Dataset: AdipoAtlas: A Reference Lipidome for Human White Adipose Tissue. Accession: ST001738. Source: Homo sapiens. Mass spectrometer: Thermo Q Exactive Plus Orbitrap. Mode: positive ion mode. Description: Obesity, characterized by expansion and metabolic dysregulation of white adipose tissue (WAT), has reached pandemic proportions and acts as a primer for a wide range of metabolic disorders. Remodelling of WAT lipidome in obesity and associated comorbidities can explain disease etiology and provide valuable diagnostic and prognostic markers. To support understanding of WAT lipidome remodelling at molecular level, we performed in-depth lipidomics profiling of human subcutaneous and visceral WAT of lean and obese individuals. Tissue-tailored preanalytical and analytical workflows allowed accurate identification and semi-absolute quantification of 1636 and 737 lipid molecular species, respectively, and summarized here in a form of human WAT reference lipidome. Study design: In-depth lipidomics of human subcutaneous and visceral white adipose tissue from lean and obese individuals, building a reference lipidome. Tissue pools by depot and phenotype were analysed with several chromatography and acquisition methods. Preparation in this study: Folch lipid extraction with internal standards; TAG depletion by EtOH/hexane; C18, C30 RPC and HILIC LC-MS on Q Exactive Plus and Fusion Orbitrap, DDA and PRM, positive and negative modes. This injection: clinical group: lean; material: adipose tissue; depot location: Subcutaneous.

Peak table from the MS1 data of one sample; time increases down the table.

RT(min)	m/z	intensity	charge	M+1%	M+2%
4.00	605.079	2.7e5	-	-	-
4.00	383.756	2.6e5	-	-	-
4.01	272.258	8.1e5	1	23	-
4.01	359.713	5.2e5	2	66	-
4.01	738.507	3.4e5	1	36	-
4.02	321.290	5.4e5	-	-	-
4.02	214.084	4.6e5	-	-	-
4.02	198.996	2.4e5	-	-	-
4.02	701.393	2.3e5	-	-	-
4.02	496.348	2.3e6	1	26	5
4.02	714.543	1.0e6	1	47	-
4.02	667.944	8.8e5	-	-	-
4.02	716.559	6.6e5	-	-	-
4.02	391.235	6.1e5	-	-	-
4.02	710.417	5.2e5	-	-	-
4.02	501.303	5.1e5	1	34	-
4.02	202.217	3.7e5	-	-	-
4.02	400.750	3.1e5	-	-	-
4.03	653.928	2.2e6	1	16	-
4.03	228.243	6.7e5	1	19	-
4.03	757.594	3.9e5	-	-	-
4.03	214.095	3.2e5	-	-	-
4.03	466.275	3.1e5	-	-	-
4.03	213.077	2.4e5	-	-	-
4.04	355.220	8.1e5	2	39	-
4.04	782.607	3.5e5	-	-	-
4.05	346.253	2.4e6	1	28	5
4.05	326.378	1.1e6	-	-	-
4.05	699.515	3.1e5	-	-	-
4.05	716.980	2.4e5	1	62	-
4.06	754.443	4.1e5	1	42	-
4.08	209.201	1.4e6	1	11	-
4.08	239.212	1.2e6	1	14	-
4.09	210.097	7.5e5	-	-	-
4.09	340.394	6.5e5	1	25	-
4.09	316.212	6.0e5	-	-	-
4.09	717.562	2.9e5	-	-	-
4.10	306.279	9.4e5	1	23	-
4.10	219.018	8.0e5	-	-	-
4.10	193.071	5.5e5	-	-	-
4.10	332.237	4.4e5	1	29	-
4.10	215.053	3.1e5	-	-	-
4.10	688.527	3.0e5	1	30	-
4.11	201.997	7.3e5	-	-	-
4.11	772.586	6.6e5	1	45	-
4.11	346.707	2.6e5	-	-	-
4.11	344.237	2.4e5	-	-	-
4.11	198.996	2.4e5	-	-	-
4.12	674.512	2.4e6	1	37	-
4.12	770.570	1.3e6	1	48	-
4.12	151.098	1.1e6	-	-	-
4.12	153.113	8.5e5	-	-	-
4.12	210.058	8.4e5	-	-	-
4.12	165.114	7.1e5	-	-	-
4.12	698.512	5.9e5	-	-	-
4.12	163.098	5.5e5	-	-	-
4.12	178.109	4.1e5	-	-	-
4.12	716.479	3.8e5	-	-	-
4.12	921.116	3.3e5	-	-	-
4.12	677.531	3.2e5	-	-	-
4.12	155.129	2.9e5	-	-	-
4.12	639.411	2.8e5	-	-	-
4.13	214.085	4.0e5	-	-	-
4.13	620.423	3.1e5	-	-	-
4.14	299.343	5.4e5	-	-	-
4.14	644.108	3.7e5	3	59	-
4.14	312.362	2.3e6	1	24	-
4.14	183.062	2.1e6	-	-	-
4.14	689.957	1.1e6	-	-	-
4.14	235.012	7.8e5	-	-	-
4.14	748.576	7.4e5	-	-	-
4.14	332.308	4.9e5	1	24	33
4.14	774.601	2.9e5	-	-	-
4.14	704.474	2.6e5	-	-	-
4.14	296.331	2.5e5	-	-	-
4.14	635.099	2.5e5	-	-	-
4.16	620.089	5.2e5	-	-	-
4.16	443.272	4.6e5	2	40	-
4.17	158.978	8.8e5	-	-	-
4.17	655.904	2.8e5	-	-	-
4.19	747.573	2.6e6	-	-	-
4.19	336.290	2.1e6	1	21	-
4.19	676.528	6.6e5	-	-	-
4.19	369.384	6.4e5	1	29	-
4.19	714.506	3.4e5	1	49	-
4.19	200.237	3.3e5	-	-	-
4.20	711.566	1.2e6	1	41	-
4.20	342.373	7.4e5	1	24	-
4.20	703.471	6.3e5	-	-	-
4.20	634.430	4.7e5	-	-	-
4.20	690.459	4.7e5	-	-	-
4.20	732.554	2.7e5	-	-	-
4.20	377.725	2.7e5	-	-	-
4.21	192.124	4.1e5	-	-	-
4.21	378.746	2.4e5	-	-	-
4.22	270.315	1.4e6	1	20	-
4.22	690.507	1.3e6	1	45	-
4.22	153.114	1.0e6	-	-	-
4.22	151.098	9.3e5	-	-	-
4.22	163.098	7.9e5	-	-	-
4.22	165.114	6.2e5	-	-	-
4.22	703.973	5.0e5	-	-	-
4.22	704.560	4.1e5	-	-	-
4.22	178.109	4.1e5	-	-	-
4.22	738.993	3.3e5	-	-	-
4.22	155.129	2.6e5	-	-	-
4.23	282.155	1.6e6	-	-	-
4.23	174.185	2.8e5	-	-	-
4.24	214.095	3.5e5	-	-	-
4.25	391.754	2.8e5	-	-	-
4.25	681.494	2.4e5	-	-	-
4.26	287.110	6.3e5	-	-	-
4.26	215.089	5.9e5	-	-	-
4.26	214.084	4.7e5	-	-	-
4.26	596.437	3.5e5	-	-	-
4.26	265.128	3.3e5	-	-	-
4.27	634.764	3.8e5	-	-	-
4.28	692.523	4.0e5	1	53	-
4.29	689.455	1.3e6	-	-	-
4.29	341.353	2.6e5	-	-	-
4.31	256.300	4.7e5	-	-	-
4.31	201.002	2.7e5	-	-	-
4.31	240.028	2.4e5	-	-	-
4.32	151.098	6.6e5	-	-	-
4.33	824.484	8.4e5	-	-	-
4.33	242.284	2.6e5	-	-	-
4.34	725.484	6.5e5	-	-	-
4.34	411.234	2.4e6	-	-	-
4.34	471.266	1.6e6	1	19	-
4.34	493.248	1.0e6	1	20	-
4.34	302.196	7.7e5	-	-	-
4.34	218.010	4.3e5	-	-	-
4.34	488.288	3.9e5	-	-	-
4.34	159.045	3.1e5	-	-	-
4.34	643.774	2.7e5	-	-	-
4.35	153.113	5.6e5	-	-	-
4.35	198.997	2.6e5	-	-	-
4.35	233.201	2.4e5	-	-	-
4.36	568.405	1.1e6	-	-	-
4.37	229.191	5.4e5	1	16	-
4.37	412.237	3.9e5	-	-	-
4.38	325.227	1.5e6	1	24	-
4.38	219.174	4.6e5	-	-	-
4.39	573.361	2.6e5	-	-	-
4.40	569.409	3.5e5	-	-	-
4.40	825.488	3.5e5	-	-	-
4.40	314.342	3.1e5	-	-	-
4.41	422.262	1.3e6	2	28	-
4.41	740.463	1.3e6	-	-	-
4.41	153.113	8.7e5	-	-	-
4.41	725.986	5.1e5	1	17	-
4.41	676.944	4.2e5	-	-	-
4.42	214.095	4.2e5	-	-	-
4.42	658.449	2.4e5	-	-	-
4.43	214.085	4.4e5	-	-	-
4.43	424.239	3.2e5	2	40	-
4.44	400.378	2.5e6	1	28	-
4.44	198.996	2.7e5	-	-	-
4.45	675.941	2.7e6	2	43	-
4.45	405.213	1.6e6	1	28	-
4.45	370.735	1.5e6	2	35	-
4.45	412.746	9.1e5	2	41	-
4.45	741.467	4.1e5	-	-	-
4.46	151.098	7.5e5	-	-	-
4.46	153.114	6.9e5	-	-	-
4.46	163.098	6.5e5	-	-	-
4.46	381.726	5.3e5	2	43	-
4.46	165.114	4.7e5	-	-	-
4.46	313.321	4.6e5	1	25	-
4.46	178.109	3.5e5	-	-	-
4.46	192.124	3.0e5	-	-	-
4.46	426.215	2.5e5	-	-	-
4.47	199.006	2.9e5	-	-	-
4.48	545.330	6.3e5	1	33	-
4.48	238.217	3.2e5	-	-	-
4.49	312.326	7.0e5	-	-	-
4.49	160.973	4.5e5	-	-	-
4.50	423.737	7.5e5	-	-	-
4.50	214.095	4.3e5	-	-	-
4.51	372.347	2.4e6	1	24	-
4.51	677.918	3.9e5	-	-	-
4.52	377.233	1.3e6	-	-	-
4.53	738.491	3.1e5	-	-	-
4.53	153.114	1.0e6	-	-	-
4.53	151.098	9.2e5	-	-	-
4.53	204.196	8.3e5	1	14	-
4.53	165.114	5.8e5	-	-	-
4.53	178.109	4.3e5	-	-	-
4.53	194.140	3.0e5	-	-	-
4.53	167.129	2.9e5	-	-	-
4.53	180.124	2.7e5	-	-	-
4.53	190.109	2.5e5	-	-	-
4.53	325.321	2.3e5	-	-	-
4.55	200.237	1.1e6	1	15	-
4.55	386.238	5.2e5	-	-	-
4.55	377.735	5.1e5	2	23	-
4.56	367.274	3.6e5	1	23	-
4.56	166.054	3.0e5	-	-	-
4.56	465.286	2.4e5	-	-	-
4.57	368.720	2.8e5	-	-	-
4.59	202.180	1.7e6	1	12	-
4.59	179.978	3.8e5	-	-	-
4.59	185.021	3.2e5	-	-	-
4.59	203.996	1.0e6	-	-	-
4.60	712.472	5.4e5	-	-	-
4.60	649.106	3.0e5	3	113	-
4.61	201.072	2.0e6	-	-	-
4.61	428.374	1.5e6	1	22	-
4.61	162.005	3.6e5	-	-	-
4.62	214.084	4.2e5	-	-	-
4.63	162.969	1.4e6	1	5	47
4.63	205.994	5.2e5	-	-	-
4.64	285.290	2.5e6	1	19	-
4.64	207.186	5.9e5	1	17	-
4.64	176.989	3.3e5	-	-	-
4.64	198.996	2.9e5	-	-	-
4.66	201.997	7.7e5	-	-	-
4.67	408.753	4.3e5	-	-	-
4.67	510.302	4.1e5	-	-	-
4.67	678.419	2.7e5	-	-	-
4.69	176.983	1.0e6	-	-	-
4.69	163.098	5.2e5	-	-	-
4.69	640.463	2.6e5	-	-	-
4.70	177.981	2.3e6	-	-	-
4.70	353.084	2.6e5	-	-	-
4.71	326.181	3.7e5	-	-	-
4.71	700.432	3.0e5	-	-	-
4.71	191.980	2.8e5	-	-	-
4.72	184.062	4.8e5	-	-	-
4.72	760.505	3.3e5	-	-	-
4.72	702.408	2.3e5	-	-	-
4.73	161.968	1.3e6	-	-	-
4.73	214.095	3.7e5	-	-	-
4.74	202.994	2.5e6	-	-	-
4.74	711.468	1.4e6	2	84	-
4.74	761.510	3.0e5	-	-	-
4.74	206.992	2.4e5	-	-	-
4.75	697.955	2.5e6	-	-	-
4.75	320.958	9.6e5	1	12	53
4.75	315.964	7.3e5	-	-	-
4.75	204.994	6.0e5	-	-	-
4.75	200.042	5.8e5	-	-	-
4.75	201.976	4.4e5	-	-	-
4.75	699.931	4.0e5	-	-	-
4.76	314.342	5.8e5	1	20	-
4.77	282.191	4.6e5	-	-	-
4.77	374.326	3.5e5	-	-	-
4.77	205.038	3.3e5	-	-	-
4.77	317.959	3.1e5	-	-	-
4.77	199.144	3.0e5	-	-	-
4.80	214.084	4.3e5	-	-	-
4.80	279.932	3.3e5	-	-	-
4.81	612.432	7.4e5	1	36	-
4.81	163.098	6.2e5	-	-	-
4.81	167.049	6.0e5	-	-	-
4.81	178.109	3.6e5	-	-	-
4.81	190.109	2.7e5	-	-	-
4.81	167.129	2.4e5	-	-	-
4.82	217.050	2.0e6	-	-	-
4.82	698.957	4.7e5	-	-	-
4.83	160.970	4.4e5	-	-	-
4.83	214.095	3.7e5	-	-	-
4.84	193.986	1.4e6	-	-	-
4.84	214.084	4.3e5	-	-	-
4.84	193.002	2.8e5	-	-	-
4.85	399.738	4.0e5	-	-	-
4.85	163.967	2.9e5	-	-	-
4.85	217.012	2.8e5	-	-	-
4.85	698.456	1.3e6	-	-	-
4.85	784.490	6.4e5	1	41	-
4.85	316.962	2.9e5	-	-	-
4.86	455.260	1.5e6	1	22	-
4.86	515.292	7.8e5	1	21	-
4.86	537.274	6.6e5	-	-	-
4.86	403.740	6.0e5	-	-	-
4.86	392.748	6.0e5	2	39	-
4.86	166.052	5.5e5	-	-	-
4.87	151.098	6.5e5	-	-	-
4.87	277.123	2.8e5	-	-	-
4.87	435.261	2.4e5	-	-	-
4.88	446.252	3.3e5	-	-	-
4.89	401.764	2.7e6	2	28	-
4.89	183.076	3.2e5	-	-	-
4.90	163.969	3.3e5	-	-	-
4.91	185.059	4.9e5	-	-	-
4.91	733.482	1.4e6	-	-	-
4.91	445.750	7.4e5	-	-	-
4.91	747.497	5.7e5	2	75	-
4.91	434.759	5.0e5	-	-	-
4.91	868.511	4.9e5	1	44	-
4.91	274.975	4.2e5	-	-	-
4.91	654.430	3.5e5	-	-	-
4.91	782.518	3.5e5	-	-	-
4.91	165.965	3.2e5	-	-	-
4.91	359.229	3.1e5	-	-	-
4.91	798.469	2.7e5	-	-	-
4.91	184.065	2.4e5	-	-	-
4.92	361.244	2.2e6	1	19	-
4.92	214.084	5.1e5	-	-	-
4.92	300.024	3.6e5	-	-	-
4.92	761.007	2.8e5	-	-	-
4.93	245.188	1.1e6	2	39	-
4.94	584.400	2.1e6	1	30	7
4.94	203.070	3.4e5	-	-	-
4.96	733.983	1.1e6	-	-	-
4.96	408.252	9.7e5	-	-	-
4.96	302.196	7.4e5	-	-	-
4.96	589.356	4.6e5	-	-	-
4.97	316.002	3.6e5	-	-	-
4.97	174.957	3.5e5	-	-	-
4.97	214.095	3.7e5	-	-	-
4.98	256.964	5.1e5	-	-	-
4.98	297.942	4.2e5	-	-	-
4.98	160.987	3.0e5	-	-	-
5.00	163.098	4.9e5	-	-	-
5.01	399.246	1.4e6	2	42	-
5.02	663.781	2.4e5	-	-	-
5.02	190.109	2.3e5	-	-	-
5.03	153.114	6.2e5	-	-	-
5.03	151.098	5.9e5	-	-	-
5.03	178.109	3.0e5	-	-	-
5.04	333.213	1.3e6	1	23	-
5.04	314.342	4.6e5	1	24	-
5.04	421.751	4.5e5	-	-	-
5.04	721.944	4.3e5	-	-	-
5.05	202.073	2.7e5	-	-	-
5.06	532.315	3.9e5	-	-	-
5.06	212.016	2.6e5	-	-	-
5.07	182.032	8.2e5	-	-	-
5.08	720.469	1.3e6	-	-	-
5.08	769.510	5.3e5	-	-	-
5.08	202.014	4.3e5	-	-	-
5.08	214.085	4.0e5	-	-	-
5.10	200.023	4.4e5	-	-	-
5.13	770.012	4.3e5	-	-	-
5.13	198.997	2.4e5	-	-	-
5.14	214.084	4.2e5	-	-	-
5.15	176.023	2.5e6	-	-	-
5.16	722.446	3.8e5	-	-	-
5.16	783.020	2.4e5	-	-	-
5.17	184.003	5.2e5	-	-	-
5.18	297.991	8.9e5	-	-	-
5.18	222.055	3.1e5	-	-	-
5.18	724.421	2.7e5	2	80	-
5.18	240.066	2.5e5	-	-	-
5.19	720.971	4.8e5	-	-	-
5.19	282.014	4.1e5	-	-	-
5.20	193.986	1.6e6	-	-	-
5.20	755.996	8.5e5	2	54	-
5.20	734.485	4.8e5	-	-	-
5.22	656.458	4.1e5	-	-	-
5.22	199.006	2.5e5	-	-	-
5.22	201.002	2.4e5	-	-	-
5.23	214.094	3.2e5	-	-	-
5.23	430.766	6.3e5	-	-	-
5.24	214.085	5.0e5	-	-	-
5.27	175.975	3.1e5	-	-	-
5.27	414.762	2.9e5	-	-	-
5.28	425.753	4.0e5	2	41	-
5.29	430.265	1.6e6	-	-	-
5.29	214.084	4.2e5	-	-	-
5.29	321.290	8.6e5	1	25	-
5.29	298.150	8.1e5	1	11	-
5.29	303.105	4.9e5	-	-	-
5.29	828.516	2.5e5	1	39	-
5.31	210.028	3.8e5	-	-	-
5.35	581.301	3.2e5	1	40	-
5.36	628.427	1.1e6	1	37	-
5.36	499.286	9.7e5	1	26	-
5.36	467.763	4.5e5	2	44	-
5.36	214.084	4.3e5	-	-	-
5.37	559.319	4.8e5	1	31	-
5.39	500.665	3.2e5	-	-	-
5.40	214.095	4.0e5	-	-	-
5.40	443.765	3.9e5	-	-	-
5.42	214.084	4.7e5	-	-	-
5.43	500.331	4.2e5	-	-	-
5.43	425.374	2.8e5	1	32	-
5.44	427.389	1.2e6	1	25	-
5.46	421.259	9.7e5	2	40	-
5.48	755.495	1.1e6	-	-	-
5.49	271.274	3.2e5	-	-	-
5.50	153.114	1.1e6	-	-	-
5.50	151.098	1.0e6	-	-	-
5.50	165.114	6.3e5	-	-	-
5.50	163.098	5.4e5	-	-	-
5.50	178.109	4.0e5	-	-	-
5.50	192.124	3.8e5	-	-	-
5.50	167.129	3.6e5	-	-	-
5.50	190.109	3.1e5	-	-	-
5.50	176.093	3.0e5	-	-	-
5.50	194.140	2.9e5	-	-	-
5.50	155.129	2.8e5	-	-	-
5.50	177.114	2.4e5	-	-	-
5.52	178.134	2.2e6	1	11	5
5.52	466.329	1.1e6	1	29	-
5.54	239.106	2.4e6	-	-	-
5.55	214.095	3.8e5	-	-	-
5.55	804.531	2.4e5	-	-	-
5.55	464.314	1.1e6	1	28	-
